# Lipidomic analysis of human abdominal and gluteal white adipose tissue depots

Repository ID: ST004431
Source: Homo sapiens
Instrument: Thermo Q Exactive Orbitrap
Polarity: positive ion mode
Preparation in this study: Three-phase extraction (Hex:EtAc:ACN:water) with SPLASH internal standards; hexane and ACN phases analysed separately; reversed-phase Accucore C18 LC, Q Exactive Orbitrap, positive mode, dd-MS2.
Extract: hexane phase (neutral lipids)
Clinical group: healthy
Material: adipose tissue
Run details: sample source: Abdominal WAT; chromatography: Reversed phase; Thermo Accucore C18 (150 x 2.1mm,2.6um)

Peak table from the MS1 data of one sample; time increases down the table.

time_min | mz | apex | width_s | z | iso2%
17.31 | 549.4888 | 1.4e6 | 21 | 1 | -
17.31 | 828.5931 | 7.4e5 | 24 | 1 | -
17.31 | 721.6371 | 6.2e5 | 16 | - | -
17.31 | 251.0473 | 5.4e5 | 452 | - | -
17.31 | 879.5900 | 5.3e5 | 11 | - | -
17.31 | 722.6369 | 5.1e5 | 18 | - | -
17.31 | 769.7019 | 4.7e5 | 13 | - | -
17.31 | 646.3807 | 3.8e5 | 206 | - | -
17.31 | 821.7401 | 3.3e5 | 13 | - | -
17.31 | 947.5773 | 3.3e5 | 13 | - | -
17.36 | 863.6334 | 1.5e6 | 16 | - | -
17.36 | 601.5205 | 6.4e5 | 26 | 1 | -
17.36 | 573.4901 | 5.6e5 | 16 | - | -
17.36 | 802.5774 | 5.1e5 | 13 | 1 | -
17.36 | 853.6084 | 3.4e5 | 16 | - | -
17.36 | 283.2637 | 2.7e5 | 561 | - | -
17.40 | 782.6874 | 1.5e6 | 18 | 1 | 19
17.40 | 547.4736 | 1.5e6 | 18 | 1 | -
17.40 | 712.7303 | 5.6e5 | 16 | - | -
17.40 | 827.5909 | 4.8e5 | 24 | - | -
17.40 | 474.3073 | 3.9e5 | 305 | - | -
17.40 | 600.4693 | 2.1e5 | 40 | - | -
17.40 | 724.6132 | 1.8e5 | 16 | - | -
17.45 | 764.7712 | 1.1e6 | 26 | 1 | -
17.45 | 930.8127 | 9.3e5 | 13 | 1 | -
17.45 | 880.7366 | 6.8e5 | 11 | - | -
17.45 | 934.8073 | 5.5e5 | 21 | 1 | -
17.45 | 545.4588 | 5.0e5 | 37 | - | -
17.45 | 263.2374 | 3.9e5 | 29 | - | -
17.45 | 293.2116 | 3.9e5 | 864 | - | -
17.45 | 599.5040 | 3.3e5 | 16 | - | -
17.45 | 973.5953 | 3.3e5 | 32 | - | -
17.45 | 855.6082 | 2.9e5 | 32 | - | -
17.45 | 281.2481 | 2.7e5 | 704 | - | -
17.45 | 729.5210 | 2.3e5 | 45 | - | -
17.45 | 869.7968 | 2.2e5 | 32 | - | -
17.49 | 575.5048 | 1.7e6 | 16 | - | -
17.49 | 576.5076 | 1.0e6 | 11 | - | -
17.49 | 805.6352 | 6.0e5 | 11 | - | -
17.49 | 807.6416 | 4.5e5 | 13 | - | -
